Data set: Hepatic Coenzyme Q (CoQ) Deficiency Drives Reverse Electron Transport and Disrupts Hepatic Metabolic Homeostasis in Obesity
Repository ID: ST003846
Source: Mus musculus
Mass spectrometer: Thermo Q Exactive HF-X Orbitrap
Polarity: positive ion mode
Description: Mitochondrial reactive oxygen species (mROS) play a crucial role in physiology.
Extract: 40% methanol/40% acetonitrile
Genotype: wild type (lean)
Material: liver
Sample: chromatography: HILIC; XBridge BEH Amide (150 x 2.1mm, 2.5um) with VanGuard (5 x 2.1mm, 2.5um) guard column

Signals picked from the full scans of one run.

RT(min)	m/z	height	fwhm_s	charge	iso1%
2.78	177.910	2.0e4	15	-	-
2.78	216.940	1.5e4	12	-	-
2.81	82.946	7.9e4	21	-	-
2.81	310.759	3.5e4	18	-	-
2.81	198.862	2.6e4	20	-	-
2.81	158.931	1.6e4	23	-	-
2.83	247.043	1.1e5	13	-	-
2.83	171.063	4.0e4	6	-	-
2.83	216.890	1.8e4	8	-	-
2.83	240.934	1.7e4	27	-	-
2.83	202.994	1.5e4	38	-	-
2.85	176.023	4.8e4	140	-	-
2.85	196.927	3.8e4	8	-	-
2.85	220.888	3.1e4	7	-	-
2.85	262.898	2.3e4	7	-	-
2.85	229.155	2.2e4	12	-	-
2.85	278.930	1.9e4	10	-	-
2.85	168.150	1.5e4	77	-	-
2.88	286.859	1.5e4	14	-	-
2.90	240.102	1.6e5	7	1	13
2.90	444.080	1.2e5	7	1	16
2.90	240.181	5.0e4	26	-	-
2.90	253.176	3.6e4	67	-	-
2.90	176.983	3.2e4	92	-	-
2.90	520.066	2.4e4	6	-	-
2.90	438.063	1.9e4	6	-	-
2.90	498.084	1.8e4	6	-	-
2.90	265.116	1.8e4	11	-	-
2.92	257.019	9.8e4	7	-	-
2.92	236.991	5.3e4	7	-	-
2.92	260.974	1.6e4	5	-	-
2.94	279.001	6.2e4	7	-	-
2.94	224.997	5.1e4	8	-	-
2.94	302.963	3.8e4	7	-	-
2.94	142.983	3.1e4	5	-	-
2.94	158.118	2.4e4	11	-	-
2.94	342.955	2.3e4	5	-	-
2.94	361.004	2.3e4	5	-	-
2.94	308.979	1.6e4	5	-	-
2.94	111.040	1.5e4	64	-	-
2.96	233.063	1.6e4	5	-	-
2.96	154.134	1.5e4	97	-	-
2.99	288.916	6.3e4	33	-	-
2.99	112.051	3.7e4	9	-	-
2.99	290.914	2.7e4	33	-	-
2.99	261.905	2.5e4	35	-	-
2.99	179.064	2.5e4	9	-	-
3.01	182.026	2.2e4	16	-	-
3.01	280.954	2.2e4	36	-	-
3.03	286.918	5.8e4	37	-	-
3.03	259.907	2.8e4	35	-	-
3.03	145.014	2.6e4	15	-	-
3.05	210.134	6.6e4	8	-	-
3.05	238.915	2.5e4	28	-	-
3.05	232.116	2.4e4	7	-	-
3.05	213.970	2.4e4	36	-	-
3.05	316.002	1.5e4	25	-	-
3.08	310.904	5.5e4	28	-	-
3.10	236.897	1.7e4	21	-	-
3.10	130.933	1.6e4	32	-	-
3.10	143.036	1.5e4	72	-	-
3.12	142.006	3.0e4	134	-	-
3.12	173.042	2.4e4	7	-	-
3.14	162.993	3.4e4	30	-	-
3.14	278.908	2.8e4	25	-	-
3.14	156.979	2.8e4	42	-	-
3.14	166.054	1.7e4	91	-	-
3.14	263.977	1.7e4	34	-	-
3.14	178.961	1.6e4	31	-	-
3.14	199.993	1.6e4	88	-	-
3.14	368.841	1.5e4	23	-	-
3.16	338.968	1.7e5	39	-	-
3.16	268.998	1.5e5	39	-	-
3.16	297.991	1.3e5	96	-	-
3.16	276.940	7.4e4	28	-	-
3.16	296.957	7.3e4	36	-	-
3.16	268.893	7.0e4	27	-	-
3.16	426.988	5.2e4	28	-	-
3.16	226.988	4.0e4	32	-	-
3.16	102.103	3.0e4	13	-	-
3.16	386.890	2.9e4	25	-	-
3.16	344.880	2.8e4	25	-	-
3.16	281.952	2.6e4	35	-	-
3.16	144.950	2.5e4	25	-	-
3.16	220.181	2.1e4	88	-	-
3.16	181.974	2.0e4	38	-	-
3.16	374.858	1.8e4	24	-	-
3.16	199.949	1.6e4	35	-	-
3.16	426.883	1.5e4	24	-	-
3.16	217.048	1.5e4	20	-	-
3.16	292.960	1.5e4	32	-	-
3.19	302.974	1.2e5	31	-	-
3.19	158.997	9.5e4	85	-	-
3.19	362.929	4.8e4	28	-	-
3.19	214.954	3.4e4	38	-	-
3.19	274.910	3.4e4	28	-	-
3.19	203.035	2.2e4	30	-	-
3.19	334.865	2.1e4	25	-	-
3.19	308.886	2.1e4	24	-	-
3.19	298.936	1.5e4	24	-	-
3.19	345.002	1.5e4	24	-	-
3.21	162.929	7.4e4	31	-	-
3.21	267.885	3.0e4	28	-	-
3.21	227.035	2.1e4	27	-	-
3.21	172.944	2.0e4	33	-	-
3.21	392.907	1.9e4	24	-	-
3.21	321.952	1.9e4	23	-	-
3.21	279.942	1.7e4	27	-	-
3.21	171.960	1.6e4	31	-	-
3.23	138.968	1.8e5	38	-	-
3.23	320.918	4.4e4	28	-	-
3.23	265.887	3.5e4	27	-	-
3.23	145.014	3.1e4	24	-	-
3.23	247.004	3.0e4	39	-	-
3.23	179.064	2.6e4	13	-	-
3.23	502.974	2.1e4	27	-	-
3.23	278.938	2.0e4	27	-	-
3.23	255.075	1.7e4	34	-	-
3.23	180.033	1.5e4	26	-	-
3.25	244.932	1.1e5	29	-	-
3.25	378.960	5.0e4	28	-	-
3.25	255.981	4.9e4	39	-	-
3.25	132.102	4.1e4	13	-	-
3.25	140.032	2.4e4	42	-	-
3.25	189.010	1.7e4	28	-	-
3.25	339.971	1.6e4	38	-	-
3.28	202.922	1.1e5	29	-	-
3.28	166.052	3.0e4	93	-	-
3.28	280.926	2.3e4	27	-	-
3.28	444.932	2.1e4	32	-	-
3.28	164.057	2.0e4	7	-	-
3.28	266.975	1.8e4	38	-	-
3.30	267.968	1.1e5	31	-	-
3.30	307.044	1.1e5	7	-	-
3.30	269.088	7.0e4	7	-	-
3.30	327.141	4.1e4	7	-	-
3.30	105.996	3.6e4	40	-	-
3.30	326.935	3.5e4	28	-	-
3.30	313.052	2.8e4	7	-	-
3.30	139.972	2.4e4	55	-	-
3.30	302.869	1.5e4	23	-	-
3.30	298.994	1.5e4	34	-	-
3.32	344.985	2.1e5	38	1	9
3.32	204.940	1.4e5	31	-	-
3.32	269.966	9.9e4	31	-	-
3.32	286.943	8.2e4	28	-	-
3.32	420.971	7.4e4	39	-	-
3.32	179.995	5.2e4	43	-	-
3.32	177.102	5.0e4	11	-	-
3.32	350.896	2.6e4	24	-	-
3.32	271.964	2.4e4	30	-	-
3.32	460.963	2.0e4	28	-	-
3.32	250.949	1.8e4	28	-	-
3.34	241.050	2.6e4	133	-	-
3.34	140.999	2.5e4	89	-	-
3.34	402.921	2.3e4	25	-	-
3.34	384.977	2.2e4	25	-	-
3.36	96.958	5.4e4	84	-	-
3.36	187.012	3.7e4	31	-	-
3.36	182.026	2.3e4	27	-	-
3.36	278.956	2.0e4	32	-	-
3.36	299.970	1.9e4	36	-	-
3.36	139.973	1.5e4	14	-	-
3.39	252.940	6.5e4	32	-	-
3.39	146.118	4.6e4	16	-	-
3.39	164.991	1.6e4	28	-	-
3.41	250.941	8.2e4	31	-	-
3.41	202.180	4.9e4	155	-	-
3.41	297.202	4.6e4	77	-	-
3.41	201.027	4.1e4	145	-	-
3.41	264.126	3.9e4	10	-	-
3.41	254.938	1.6e4	62	-	-
3.43	164.007	1.2e5	30	-	-
3.43	430.126	9.5e4	11	1	27
3.43	138.993	3.5e4	31	-	-
3.43	120.982	3.1e4	28	-	-
3.43	316.953	2.9e4	14	-	-
3.43	326.968	2.3e4	14	-	-
3.43	221.138	1.7e4	170	-	-
3.43	272.963	1.6e4	11	-	-
3.43	140.991	1.6e4	24	-	-
3.46	232.971	7.0e4	14	-	-
3.46	250.982	6.8e4	14	-	-
3.46	217.006	4.6e4	12	-	-
3.46	190.961	3.8e4	12	-	-
3.46	208.971	3.4e4	12	-	-
3.46	377.849	3.1e4	14	-	-
3.46	346.964	2.4e4	8	-	-
3.46	286.975	2.3e4	9	-	-
3.46	215.969	2.1e4	9	-	-
3.46	346.931	1.8e4	11	-	-
3.46	350.838	1.6e4	16	-	-
3.46	422.950	1.5e4	9	-	-
3.48	130.086	1.9e5	5	-	-
3.48	211.039	1.8e5	9	1	9
3.48	277.105	1.5e5	87	-	-
3.48	229.000	1.3e5	11	-	-
3.48	252.016	9.6e4	11	-	-
3.48	321.131	7.5e4	85	-	-
3.48	170.013	7.2e4	9	-	-
3.48	138.055	6.2e4	7	-	-
3.48	156.985	6.1e4	11	-	-
3.48	168.979	6.0e4	11	-	-
3.48	374.995	5.4e4	14	-	-
3.48	188.023	5.3e4	9	-	-
3.48	280.992	5.1e4	8	-	-
3.48	247.017	4.0e4	8	-	-
3.48	259.010	3.7e4	8	-	-
3.48	282.026	3.4e4	7	-	-
3.48	280.960	3.4e4	15	-	-
3.48	398.989	3.1e4	9	-	-
3.48	186.989	2.5e4	9	-	-
3.48	356.978	2.4e4	12	-	-
3.48	240.967	2.3e4	11	-	-
3.48	328.002	2.1e4	12	-	-
3.48	150.977	2.1e4	8	-	-
3.48	207.018	2.0e4	7	-	-
3.48	154.947	1.8e4	58	-	-
3.48	287.009	1.8e4	5	-	-
3.48	375.851	1.7e4	20	-	-
3.48	480.992	1.6e4	7	-	-
3.50	323.003	1.1e5	9	-	-
3.50	189.007	6.2e4	9	-	-
3.50	241.000	6.1e4	8	-	-
3.50	353.013	3.5e4	5	-	-
3.50	210.005	3.2e4	9	-	-
3.50	195.012	2.7e4	12	-	-
3.50	405.006	2.5e4	8	-	-
3.50	170.129	2.3e4	103	-	-
3.50	230.034	2.2e4	8	-	-
3.50	428.999	1.9e4	7	-	-
3.50	379.847	1.6e4	55	-	-
3.52	292.992	1.7e5	14	-	-
3.52	254.136	7.8e4	12	-	-
3.52	149.019	4.9e4	11	-	-
3.52	188.176	3.5e4	93	-	-
3.52	352.981	1.8e4	8	-	-
3.52	456.998	1.6e4	9	-	-
3.54	252.079	5.5e4	8	-	-
3.54	299.009	2.3e4	11	-	-
3.54	225.005	1.6e4	6	-	-
3.54	254.076	1.5e4	5	-	-
3.57	332.984	3.6e4	14	-	-
3.57	368.978	3.5e4	15	-	-
3.57	450.981	1.8e4	12	-	-
3.57	398.956	1.6e4	14	-	-
3.59	233.079	1.5e5	89	-	-
3.64	162.009	1.9e5	33	-	-
3.64	255.981	4.4e4	37	-	-
3.64	384.977	2.4e4	24	-	-
3.64	120.982	2.2e4	27	-	-
3.64	416.111	2.0e4	7	-	-
3.64	319.136	1.5e4	7	-	-
3.66	344.985	1.9e5	38	-	-
3.66	365.157	3.8e4	85	-	-
3.66	126.067	3.3e4	5	-	-
3.66	278.908	2.9e4	35	-	-
3.68	269.966	7.5e4	31	-	-
3.68	152.949	3.7e4	83	-	-
3.68	502.974	1.9e4	31	-	-
3.68	263.977	1.8e4	37	-	-
3.68	117.103	1.8e4	147	-	-
3.70	338.968	1.4e5	37	-	-
3.70	112.051	8.9e4	8	-	-
3.70	244.093	3.6e4	8	-	-
3.70	266.075	3.5e4	8	-	-
3.70	105.996	3.5e4	45	-	-
3.70	378.960	3.3e4	38	-	-
3.70	350.896	2.6e4	26	-	-
3.70	280.954	2.3e4	38	-	-
3.70	278.108	2.1e4	83	-	-
3.70	178.961	1.8e4	44	-	-
3.70	299.970	1.5e4	36	-	-
3.70	202.969	1.5e4	37	-	-
3.70	302.145	1.5e4	11	-	-
3.73	286.943	8.8e4	40	-	-
3.73	267.968	8.0e4	31	-	-
3.73	296.957	6.5e4	37	-	-
3.73	226.988	5.1e4	40	-	-
3.73	249.061	3.9e4	7	-	-
3.73	326.935	3.7e4	41	-	-
3.73	344.880	2.4e4	40	-	-
3.73	182.026	2.3e4	16	-	-
3.73	303.065	1.7e4	5	-	-
3.73	292.960	1.7e4	38	-	-
3.73	380.956	1.7e4	36	-	-
3.73	351.002	1.6e4	33	-	-
3.73	146.060	1.5e4	7	-	-
3.73	460.963	1.5e4	32	-	-
3.75	420.971	6.3e4	31	-	-
3.75	320.918	3.7e4	27	-	-
3.75	368.946	3.2e4	41	-	-
3.75	144.951	2.9e4	36	-	-
3.75	278.956	2.2e4	34	-	-
3.75	275.110	1.9e4	8	-	-
3.75	149.019	1.9e4	5	-	-
3.75	173.991	1.7e4	34	-	-
3.77	133.960	7.6e4	51	-	-
3.77	213.970	2.4e4	33	-	-
3.77	266.975	2.2e4	37	-	-
3.77	280.926	1.9e4	34	-	-
3.79	220.971	2.1e5	42	-	-
3.79	204.940	1.3e5	47	-	-
3.79	302.974	1.2e5	40	-	-
3.79	426.988	4.2e4	36	-	-
3.79	214.954	2.7e4	38	-	-
3.79	276.181	1.8e4	5	-	-
3.79	339.971	1.5e4	34	-	-
3.81	242.100	6.4e4	8	-	-
3.81	238.915	2.4e4	40	-	-
3.81	409.183	1.6e4	83	-	-
3.84	210.050	1.8e5	7	1	11
3.84	286.036	6.5e4	7	-	-
3.84	103.055	6.4e4	8	-	-
3.84	264.054	5.9e4	8	-	-
3.84	362.929	3.8e4	34	-	-
3.84	250.043	3.4e4	8	-	-
3.84	247.004	3.2e4	37	-	-
3.84	316.014	2.9e4	5	-	-
3.84	245.060	2.8e4	7	-	-
3.84	244.026	2.7e4	8	-	-
3.84	326.029	2.6e4	5	-	-
3.84	118.065	2.5e4	15	-	-
3.84	368.039	2.5e4	9	-	-
3.84	292.053	2.2e4	7	-	-
3.84	349.990	2.1e4	9	-	-
3.84	217.163	1.8e4	71	-	-
3.84	234.082	1.7e4	81	-	-
3.86	268.998	1.5e5	40	-	-
3.86	185.959	7.7e4	40	-	-
3.86	145.979	5.8e4	86	-	-
3.86	265.887	4.6e4	37	-	-
3.86	194.886	3.8e4	56	-	-
3.86	149.060	3.0e4	11	-	-
3.86	171.993	2.9e4	41	-	-
3.86	220.895	2.5e4	47	-	-
3.86	137.984	1.9e4	82	-	-
3.86	198.951	1.5e4	38	-	-
3.88	237.911	1.8e5	54	-	-
3.88	131.962	1.7e5	83	-	-
3.88	192.888	4.5e4	54	-	-
3.88	187.957	3.5e4	41	-	-
3.88	193.131	3.2e4	89	-	-
3.88	281.952	2.5e4	34	-	-
3.88	386.890	2.2e4	26	-	-
3.88	161.165	2.0e4	143	-	-
3.88	392.907	1.7e4	43	-	-
3.88	172.944	1.7e4	38	-	-
3.88	274.891	1.7e4	37	-	-
3.88	321.952	1.5e4	34	-	-
3.88	130.933	1.5e4	42	-	-
3.90	176.128	9.9e4	15	1	11
3.90	402.921	2.2e4	30	-	-
3.90	140.032	2.1e4	43	-	-
3.92	189.053	6.1e4	88	-	-
3.92	310.904	5.3e4	44	-	-
3.92	236.916	4.1e4	54	-	-
3.92	250.949	2.2e4	44	-	-
3.92	181.974	2.1e4	40	-	-
3.92	222.893	2.0e4	54	-	-
3.92	106.958	1.6e4	73	-	-
3.95	244.932	1.0e5	44	-	-
3.95	212.897	8.3e4	56	-	-
3.95	187.999	3.6e4	46	-	-
3.95	304.970	2.1e4	37	-	-
3.97	210.899	1.0e5	56	-	-
3.97	202.994	1.7e4	44	-	-
3.99	152.057	4.2e4	8	-	-
3.99	306.081	3.8e4	7	-	-
3.99	284.099	3.3e4	8	-	-
3.99	182.026	1.9e4	16	-	-
4.01	216.059	7.3e4	10	-	-
4.01	251.068	2.9e4	10	-	-
4.01	250.034	2.8e4	9	-	-
4.01	358.016	2.3e4	9	-	-
4.01	322.055	2.2e4	7	-	-
4.01	122.970	1.9e4	51	-	-
4.04	230.070	1.3e5	10	1	9
4.04	269.021	9.1e4	9	-	-
4.04	252.052	8.9e4	10	-	-
4.04	334.055	7.7e4	10	1	12
4.04	166.073	6.8e4	9	-	-
4.04	155.010	6.2e4	7	-	-
4.04	258.069	5.4e4	10	-	-
4.04	252.102	5.1e4	10	-	-
4.04	292.044	5.1e4	9	-	-
4.04	204.028	5.1e4	10	-	-
4.04	271.097	4.8e4	10	-	-
4.04	293.078	4.7e4	10	-	-
4.04	270.062	4.1e4	9	-	-
4.04	316.006	3.9e4	10	-	-
4.04	271.019	3.4e4	10	-	-
4.04	286.047	3.3e4	6	-	-
4.04	248.043	2.9e4	9	-	-
4.04	210.041	2.9e4	10	-	-
4.04	248.081	2.6e4	9	-	-
4.04	416.058	2.6e4	10	-	-
4.04	276.013	2.5e4	11	-	-
4.04	374.047	2.1e4	10	-	-
4.04	198.974	1.8e4	6	-	-
